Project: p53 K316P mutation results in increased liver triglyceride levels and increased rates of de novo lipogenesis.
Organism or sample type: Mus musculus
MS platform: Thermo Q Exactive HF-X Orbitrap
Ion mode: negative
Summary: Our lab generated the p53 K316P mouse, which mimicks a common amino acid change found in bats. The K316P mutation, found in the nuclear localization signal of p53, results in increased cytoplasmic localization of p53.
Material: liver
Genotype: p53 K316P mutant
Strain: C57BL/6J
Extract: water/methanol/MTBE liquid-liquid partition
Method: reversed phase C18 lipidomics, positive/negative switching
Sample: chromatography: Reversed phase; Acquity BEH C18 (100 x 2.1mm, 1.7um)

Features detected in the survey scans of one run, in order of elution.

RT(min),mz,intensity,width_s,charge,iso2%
11.63,321.211,4.0e5,10,-,-
11.63,1213.768,3.8e5,11,1,-
11.63,473.283,2.7e5,20,-,-
11.63,425.259,2.2e5,12,-,-
11.63,1209.734,2.1e5,11,1,-
11.63,924.505,1.8e5,5,-,-
11.63,763.611,1.8e5,5,-,-
11.63,304.984,1.6e5,24,-,-
11.63,399.007,1.4e5,14,-,-
11.63,475.019,1.0e5,7,-,-
11.65,936.673,1.2e6,7,1,-
11.65,309.175,1.2e6,10,1,96
11.65,325.185,1.1e6,15,1,-
11.65,353.201,8.6e5,11,-,-
11.65,527.448,8.2e5,7,-,-
11.65,397.227,6.5e5,10,1,-
11.65,796.550,6.4e5,7,-,-
11.65,441.254,3.6e5,14,-,-
11.65,337.206,3.4e5,11,-,-
11.65,683.529,3.4e5,8,-,-
11.65,297.153,3.3e5,8,-,-
11.65,788.618,2.9e5,7,-,-
11.65,485.280,2.3e5,12,-,-
11.65,421.227,2.3e5,8,-,-
11.65,1312.066,2.3e5,6,-,-
11.67,702.546,7.8e5,7,-,-
11.67,807.617,6.7e5,12,-,-
11.67,827.640,2.9e5,5,-,-
11.67,381.232,2.7e5,16,-,-
11.67,864.536,2.6e5,5,-,-
11.67,833.517,2.1e5,22,-,-
11.67,750.584,2.0e5,5,-,-
11.67,785.591,1.5e5,14,-,-
11.70,928.628,5.7e5,5,-,-
11.70,843.066,1.5e5,8,-,-
11.72,804.578,4.4e5,8,-,-
11.74,993.650,9.8e5,5,-,-
11.74,704.560,8.1e5,5,-,-
11.76,901.703,7.6e5,5,-,-
11.81,441.016,7.2e5,63,-,-
11.83,620.591,1.1e6,10,-,-
11.83,1635.308,9.7e5,6,-,-
11.83,976.583,9.6e5,6,-,-
11.83,1051.811,6.8e5,8,-,-
11.85,680.620,1.1e6,10,1,-
11.85,826.635,1.1e6,9,-,-
11.85,1608.292,9.7e5,6,-,-
11.85,726.583,8.6e5,9,-,-
11.85,680.577,8.3e5,10,-,-
11.85,915.628,5.6e5,13,-,-
11.85,580.050,4.0e5,116,-,-
11.87,1610.288,1.1e6,6,1,-
11.87,1754.301,1.0e6,10,1,-
11.87,302.207,8.1e5,6,-,-
11.87,628.545,7.1e5,5,-,-
11.87,540.090,4.7e5,10,-,-
11.89,967.635,1.1e6,9,1,-
11.89,1643.343,9.7e5,8,-,-
11.89,769.625,6.1e5,5,-,-
11.92,806.610,1.1e6,12,-,-
11.92,885.551,6.7e5,32,-,-
11.92,732.577,6.6e5,12,-,-
11.92,840.573,6.6e5,5,-,-
11.92,681.578,6.1e5,9,-,-
11.92,647.619,5.8e5,4,-,-
11.92,898.699,4.8e5,5,-,-
11.92,855.598,4.2e5,26,-,-
11.92,863.510,4.0e5,15,-,-
11.92,804.576,3.7e5,26,-,-
11.94,871.661,1.1e6,5,-,-
11.96,1615.322,1.0e6,5,1,-
11.96,811.534,5.9e5,50,1,-
11.96,743.608,5.0e5,7,-,-
11.96,654.605,4.3e5,5,-,-
11.96,1026.755,4.2e5,5,-,-
11.96,788.547,3.9e5,8,-,-
11.96,609.558,3.7e5,17,-,-
11.96,764.523,3.7e5,27,-,-
11.96,866.593,2.9e5,8,-,-
11.96,1189.769,2.6e5,7,-,-
11.96,430.995,1.9e5,11,-,-
11.98,1630.340,8.2e5,4,-,-
11.98,861.700,7.4e5,5,-,-
11.98,826.561,5.7e5,29,-,-
11.98,1048.811,5.0e5,5,1,-
11.98,928.579,3.0e5,7,-,-
11.98,838.561,2.9e5,24,-,-
11.98,449.004,1.4e5,7,-,-
12.01,1184.831,4.2e5,80,-,-
12.01,667.609,3.4e5,5,-,-
12.01,835.534,3.2e5,26,1,-
12.01,766.629,2.5e5,12,-,-
12.01,326.188,2.2e5,22,-,-
12.01,581.528,1.7e5,18,-,-
12.01,440.999,1.7e5,22,-,-
12.01,343.000,1.3e5,23,-,-
12.03,862.622,4.0e5,8,-,-
12.03,743.544,3.2e5,24,-,-
12.03,397.227,2.4e5,24,-,-
12.05,223.028,4.1e5,7,-,-
12.05,700.603,3.7e5,8,-,-
12.07,640.590,7.3e5,5,-,-
12.07,591.585,6.7e5,8,-,-
12.07,627.561,4.6e5,5,-,-
12.07,594.584,3.5e5,7,-,-
12.07,827.565,3.1e5,20,-,-
12.07,856.608,2.3e5,15,-,-
12.07,1091.756,2.3e5,22,-,-
12.07,1701.323,2.2e5,9,-,-
12.07,1050.643,1.9e5,12,-,-
12.07,320.997,1.8e5,13,-,-
12.07,487.020,1.3e5,18,-,-
12.07,319.000,9.1e4,16,-,-
12.09,684.616,1.1e6,8,1,-
12.09,710.632,9.9e5,9,1,-
12.09,1175.816,8.2e5,5,1,-
12.09,808.624,7.4e5,7,1,-
12.09,820.647,6.4e5,7,-,-
12.09,832.620,5.9e5,8,1,-
12.09,1632.337,5.5e5,7,1,67
12.09,850.562,3.0e5,24,1,-
12.09,1365.976,2.7e5,20,-,-
12.09,497.096,2.6e5,26,-,-
12.09,464.998,1.7e5,19,-,-
12.09,341.004,1.7e5,17,-,-
12.09,356.998,1.6e5,20,-,-
12.09,750.547,1.6e5,14,-,-
12.09,569.024,1.6e5,13,-,-
12.09,338.988,1.2e5,16,-,-
12.12,1782.330,9.6e5,5,1,50
12.12,694.637,8.3e5,8,1,-
12.12,1636.323,8.3e5,4,1,-
12.12,1065.826,6.9e5,7,1,-
12.12,990.601,6.8e5,5,1,-
12.12,903.635,5.5e5,9,-,-
12.12,889.703,5.3e5,7,1,-
12.12,929.639,4.2e5,7,1,-
12.12,740.597,4.2e5,5,-,-
12.12,787.606,3.6e5,11,1,-
12.12,256.025,2.8e5,24,-,-
12.12,711.537,2.8e5,7,-,-
12.12,323.013,2.1e5,19,-,-
12.12,286.993,1.9e5,19,-,-
12.12,505.011,1.8e5,12,-,-
12.12,492.992,1.8e5,14,-,-
12.12,730.613,1.7e5,14,-,-
12.12,1117.624,1.6e5,8,-,-
12.12,394.995,1.5e5,9,-,-
12.12,806.498,1.5e5,14,-,-
12.12,451.019,1.4e5,16,-,-
12.12,358.995,1.4e5,23,-,-
12.12,268.986,1.3e5,18,-,-
12.12,469.029,1.3e5,16,-,-
12.14,1049.639,4.5e5,8,-,-
12.14,765.626,4.2e5,8,-,-
12.14,1000.740,3.5e5,4,-,-
12.14,905.635,2.7e5,7,-,-
12.14,1773.303,2.5e5,5,-,-
12.14,828.578,2.5e5,8,-,-
12.14,971.623,2.4e5,11,-,-
12.14,313.048,2.0e5,19,-,-
12.14,437.023,2.0e5,19,-,-
12.14,380.997,1.9e5,17,-,-
12.14,332.998,1.2e5,19,-,-
12.16,642.561,9.6e5,7,1,47
12.16,1026.754,6.3e5,5,1,-
12.16,1800.119,5.5e5,19,-,-
12.16,671.467,3.5e5,26,1,-
12.16,720.577,3.4e5,5,-,-
12.16,259.017,2.5e5,24,-,-
12.16,674.586,2.2e5,8,-,-
12.16,714.509,1.6e5,16,-,-
12.16,350.988,1.5e5,24,-,-
12.19,806.609,9.9e5,5,1,-
12.19,668.577,8.9e5,11,1,43
12.19,864.671,6.5e5,9,-,-
12.19,695.596,2.5e5,11,-,-
12.19,746.594,2.0e5,9,-,-
12.19,368.998,1.3e5,15,-,-
12.19,408.992,1.2e5,11,-,-
12.19,490.996,1.1e5,8,-,-
12.19,348.991,1.0e5,8,-,-
12.19,248.996,1.0e5,11,-,-
12.19,555.008,9.4e4,8,-,-
12.21,874.701,1.2e6,5,-,-
12.21,756.593,1.1e6,8,1,-
12.21,266.152,3.5e5,23,-,-
12.21,782.610,3.2e5,14,-,-
12.21,636.595,2.4e5,8,-,-
12.21,669.625,2.1e5,7,-,-
12.21,833.516,1.3e5,7,-,-
12.23,1007.734,4.6e5,5,1,-
12.23,730.577,2.2e5,5,-,-
12.23,267.144,1.4e5,7,-,-
12.23,471.008,1.2e5,8,-,-
12.23,413.004,1.1e5,5,-,-
12.23,326.988,1.1e5,8,-,-
12.23,1185.830,1.1e5,8,-,-
12.23,498.043,1.1e5,5,-,-
12.23,769.557,1.0e5,7,-,-
12.23,425.259,1.0e5,8,-,-
12.23,381.017,9.1e4,9,-,-
12.25,910.663,1.1e6,7,1,-
12.25,634.616,5.0e5,5,-,-
12.25,1658.357,2.8e5,16,-,-
12.25,852.576,1.7e5,7,-,-
12.25,435.023,1.2e5,9,-,-
12.27,321.211,2.0e5,23,-,-
12.27,297.153,1.8e5,23,-,-
12.27,336.991,1.6e5,7,-,-
12.27,310.178,9.4e4,9,-,-
12.30,1463.960,4.7e5,16,-,-
12.30,1466.973,2.5e5,5,-,-
12.30,379.000,1.1e5,9,-,-
12.32,848.696,1.2e6,4,-,-
12.32,825.687,7.3e5,5,-,-
12.32,788.675,6.4e5,5,-,-
12.32,353.201,3.7e5,26,-,-
12.34,791.540,1.2e6,7,1,-
12.34,709.612,9.0e5,7,-,-
12.34,677.983,5.7e5,70,-,-
12.34,844.069,4.3e5,15,-,-
12.37,708.652,1.1e6,8,1,-
12.37,1079.842,9.2e5,8,1,-
12.37,736.648,8.7e5,8,-,-
12.37,1004.617,8.2e5,8,1,-
12.37,652.626,7.7e5,7,-,-
12.37,917.651,7.2e5,12,1,54
12.37,616.604,7.1e5,8,-,-
12.37,1759.353,5.6e5,5,-,-
12.37,1052.770,5.5e5,5,-,-
12.37,218.714,5.1e5,11,-,-
12.37,754.658,5.1e5,8,-,-
12.37,1464.962,4.8e5,12,1,-
12.37,242.176,4.3e5,11,-,-
12.39,1810.359,1.1e6,8,1,76
12.39,903.717,9.9e5,7,1,-
12.39,1732.347,6.8e5,9,1,79
12.39,943.654,6.3e5,8,1,-
12.39,867.659,4.6e5,8,-,-
12.39,728.599,4.5e5,9,-,-
12.39,902.704,3.8e5,7,-,-
12.39,826.635,3.8e5,16,-,-
12.39,416.998,2.9e5,15,-,-
12.41,863.549,4.2e5,20,-,-
12.41,863.504,3.0e5,23,-,-
12.43,765.523,1.2e6,5,-,-
12.43,1799.117,7.8e5,13,-,-
12.43,1063.654,6.3e5,5,-,-
12.43,862.612,5.3e5,22,-,-
12.46,392.390,3.1e5,5,-,-
12.48,1671.385,6.0e5,8,1,79
12.48,772.644,5.5e5,7,1,-
12.48,683.639,4.8e5,7,-,-
12.48,266.987,2.2e5,8,-,-
12.48,1665.959,1.9e5,25,-,-
12.48,405.016,1.6e5,19,-,-
12.50,900.714,6.3e5,4,-,-
12.50,831.598,2.9e5,18,-,-
12.50,855.597,2.7e5,21,-,-
12.50,763.514,2.2e5,41,-,-
12.50,341.004,2.0e5,18,-,-
12.50,793.658,1.7e5,10,-,-
12.50,413.004,1.4e5,40,-,-
12.52,649.635,1.1e6,8,1,-
12.52,1220.851,5.0e5,5,1,-
12.52,223.028,2.4e5,4,-,-
12.52,505.011,1.7e5,40,-,-
12.52,498.043,1.3e5,21,-,-
12.52,466.995,1.1e5,19,-,-
12.54,711.628,4.7e5,5,-,-
12.54,1004.771,3.1e5,5,1,-
12.57,986.761,7.8e5,7,1,-
12.57,353.201,7.8e5,12,-,-
12.57,397.227,6.3e5,8,1,-
12.57,863.719,6.3e5,5,-,-
12.57,441.253,4.5e5,7,-,-
12.57,337.206,4.1e5,18,-,-
12.57,341.109,3.4e5,19,-,-
12.57,1123.779,3.2e5,14,-,-
12.57,905.734,2.9e5,5,-,-
12.57,804.576,2.8e5,42,-,-
12.57,878.696,2.8e5,5,-,-
12.57,797.657,2.6e5,18,1,-
12.57,485.280,2.4e5,14,-,-
12.57,218.724,2.0e5,21,-,-
12.57,744.629,1.9e5,10,1,-
12.57,340.204,1.9e5,19,-,-
12.57,1012.776,1.8e5,5,-,-
12.57,350.126,1.5e5,14,-,-
12.57,529.307,1.5e5,14,-,-
12.57,376.986,1.5e5,14,-,-
12.59,1009.749,1.1e6,6,1,-
12.59,309.175,1.1e6,11,1,-
12.59,1055.784,8.2e5,7,1,-
12.59,696.609,6.0e5,6,-,-
12.59,728.635,5.7e5,7,-,-
12.59,738.663,5.5e5,7,1,-
12.59,764.523,3.6e5,37,-,-
12.59,790.542,3.4e5,44,-,-
12.59,321.211,3.4e5,19,-,-
12.59,738.509,2.2e5,25,1,-
12.59,267.144,2.1e5,10,-,-
12.59,425.258,1.9e5,16,-,-
12.59,832.608,1.9e5,22,-,-
12.59,312.173,1.9e5,20,-,-
12.59,423.327,1.5e5,10,-,-
12.59,1081.797,1.4e5,7,-,-
12.59,672.471,1.3e5,22,-,-
12.59,348.991,1.3e5,10,-,-
12.59,519.027,1.3e5,21,-,-
12.59,290.987,1.2e5,10,-,-
12.59,461.004,1.2e5,7,-,-
12.59,421.227,1.1e5,14,-,-
12.61,722.668,1.0e6,7,1,-
12.61,941.696,9.1e5,7,1,-
12.61,706.638,6.5e5,6,1,-
12.61,729.638,6.3e5,6,-,-
12.61,758.646,5.7e5,6,-,-
12.61,863.676,5.2e5,7,1,42
12.61,692.658,4.3e5,7,1,-
12.61,736.608,3.3e5,6,-,-
12.61,660.630,2.3e5,7,-,-
12.61,1466.976,1.9e5,15,-,-
12.61,432.992,1.4e5,16,-,-
12.61,527.014,1.1e5,10,-,-
12.61,331.000,1.0e5,18,-,-
12.61,427.001,7.7e4,15,-,-
12.64,1035.765,2.5e5,8,-,-
12.64,1009.684,2.3e5,11,-,-
12.64,490.995,1.2e5,18,-,-
12.64,436.986,1.0e5,14,-,-
12.64,385.011,1.0e5,10,-,-
12.64,296.997,9.6e4,10,-,-
12.64,352.985,7.9e4,14,-,-
12.66,671.467,2.8e5,42,-,-
12.66,674.486,1.5e5,25,-,-
12.66,604.604,1.5e5,7,-,-
12.66,609.559,1.5e5,14,-,-
12.66,380.997,1.4e5,22,-,-
12.66,1228.830,1.2e5,11,-,-
12.66,257.005,1.1e5,15,-,-
12.66,281.003,1.1e5,15,-,-
12.66,500.998,9.9e4,14,-,-
12.66,619.021,8.1e4,10,-,-
12.68,748.608,1.2e6,6,1,-
12.68,779.539,6.5e5,7,1,-
12.68,759.481,4.6e5,11,-,-
12.68,769.511,4.4e5,7,1,44
12.68,378.375,3.0e5,10,-,-
12.68,761.479,3.0e5,6,-,-
12.68,681.037,2.4e5,44,-,-
12.68,724.648,2.1e5,6,-,-
12.68,856.619,2.1e5,8,-,-
12.68,235.926,1.4e5,19,-,-
12.68,297.244,1.2e5,15,-,-
12.68,502.996,1.1e5,10,-,-
12.68,714.510,1.1e5,19,-,-
12.68,559.039,9.8e4,15,-,-
12.68,344.998,9.4e4,14,-,-
12.71,664.626,5.3e5,8,1,-
12.71,700.603,2.1e5,11,-,-
12.71,732.631,1.9e5,11,-,-
12.71,784.625,1.8e5,7,-,-
12.71,433.010,1.3e5,19,-,-
12.71,418.995,1.2e5,19,-,-
12.71,447.026,8.8e4,18,-,-
12.71,384.992,7.6e4,14,-,-
12.73,890.689,8.5e5,7,1,-
12.73,870.707,6.1e5,6,1,-
12.73,824.700,5.6e5,6,1,-
12.73,916.703,4.5e5,8,1,-
12.73,1057.794,2.6e5,17,-,-
12.73,678.642,2.0e5,6,-,-
12.73,259.017,1.7e5,25,-,-
12.73,326.988,1.2e5,12,-,-
12.73,500.042,1.2e5,7,-,-
12.73,893.043,1.2e5,18,-,-
12.73,396.991,1.0e5,21,-,-
12.73,355.020,8.8e4,11,-,-
12.73,443.014,8.5e4,17,-,-
12.73,373.069,8.3e4,6,-,-
12.73,260.996,8.0e4,7,-,-
12.73,367.019,7.4e4,17,-,-
12.75,1004.771,9.3e5,6,1,-
12.75,1030.785,6.4e5,7,1,49
12.75,786.639,3.4e5,6,1,-
12.75,830.665,2.9e5,6,-,-
12.75,403.001,9.9e4,11,-,-
12.77,1463.958,1.9e5,12,1,-
12.77,348.991,8.4e4,12,-,-
12.80,862.624,3.5e5,12,-,-
12.80,1467.932,1.1e5,6,1,-
12.82,1012.776,4.7e5,6,1,-
12.82,411.007,1.1e5,18,-,-
12.82,485.005,9.8e4,11,-,-
12.82,329.003,8.5e4,7,-,-
12.82,531.027,8.0e4,8,-,-
12.82,451.039,8.0e4,15,-,-
12.84,682.636,9.0e5,5,1,-
